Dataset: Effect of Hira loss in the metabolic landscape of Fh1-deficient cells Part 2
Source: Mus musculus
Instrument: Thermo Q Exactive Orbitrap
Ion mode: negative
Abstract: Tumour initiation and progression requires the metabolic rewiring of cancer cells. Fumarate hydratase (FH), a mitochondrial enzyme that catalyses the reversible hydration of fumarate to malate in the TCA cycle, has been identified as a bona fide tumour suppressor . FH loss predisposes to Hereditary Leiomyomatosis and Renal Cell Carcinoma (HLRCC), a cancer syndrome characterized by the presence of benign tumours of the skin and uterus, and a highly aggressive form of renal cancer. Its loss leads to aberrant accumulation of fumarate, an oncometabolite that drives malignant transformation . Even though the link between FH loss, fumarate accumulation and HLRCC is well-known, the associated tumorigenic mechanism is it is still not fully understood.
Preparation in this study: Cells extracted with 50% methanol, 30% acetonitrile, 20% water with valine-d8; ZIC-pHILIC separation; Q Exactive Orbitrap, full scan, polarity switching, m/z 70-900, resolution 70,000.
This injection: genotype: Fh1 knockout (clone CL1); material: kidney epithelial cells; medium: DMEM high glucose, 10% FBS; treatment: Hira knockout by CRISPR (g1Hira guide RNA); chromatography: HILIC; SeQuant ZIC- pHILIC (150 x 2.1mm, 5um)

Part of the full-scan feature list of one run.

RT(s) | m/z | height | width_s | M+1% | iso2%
850 | 153.067 | 4.9e5 | 16 | 10 | -
850 | 444.070 | 4.1e5 | 9 | 20 | -
850 | 173.009 | 3.8e5 | 14 | - | -
850 | 618.042 | 1.2e5 | 11 | - | -
855 | 168.991 | 1.1e5 | 37 | - | -
856 | 84.009 | 6.5e5 | 11 | - | -
859 | 101.024 | 4.3e5 | 5 | - | -
860 | 127.040 | 1.0e5 | 292 | - | -
861 | 147.030 | 5.3e5 | 11 | 7 | -
861 | 112.052 | 3.4e5 | 15 | - | -
861 | 248.024 | 2.3e5 | 14 | - | -
861 | 127.077 | 1.8e5 | 311 | - | -
861 | 458.949 | 1.8e5 | 29 | - | -
861 | 204.034 | 1.0e5 | 11 | - | -
864 | 98.025 | 7.8e5 | 26 | - | -
864 | 84.009 | 6.5e5 | 13 | - | -
864 | 73.030 | 5.8e5 | 25 | - | -
864 | 698.988 | 4.1e5 | 10 | 20 | -
864 | 796.965 | 1.9e5 | 9 | 25 | -
864 | 369.000 | 1.1e5 | 48 | - | -
864 | 720.969 | 1.1e5 | 10 | - | -
864 | 622.992 | 1.0e5 | 8 | - | -
865 | 601.010 | 4.7e5 | 10 | 19 | -
865 | 115.004 | 3.2e5 | 48 | - | -
865 | 289.010 | 2.2e5 | 10 | - | -
865 | 113.025 | 1.6e5 | 321 | - | -
866 | 87.009 | 5.1e5 | 11 | - | -
866 | 101.024 | 4.1e5 | 8 | - | -
866 | 109.041 | 1.6e5 | 13 | - | -
866 | 365.066 | 1.3e5 | 9 | - | -
866 | 106.041 | 1.3e5 | 9 | - | -
869 | 152.927 | 9.8e4 | 58 | - | -
870 | 116.929 | 5.1e5 | 6 | - | -
870 | 436.967 | 1.2e5 | 40 | - | -
870 | 556.926 | 1.2e5 | 32 | - | -
871 | 102.064 | 4.3e5 | 21 | - | -
871 | 360.971 | 1.6e5 | 32 | - | -
873 | 96.960 | 1.0e6 | 9 | - | -
873 | 101.024 | 4.8e5 | 14 | - | -
874 | 438.083 | 6.1e5 | 10 | 18 | -
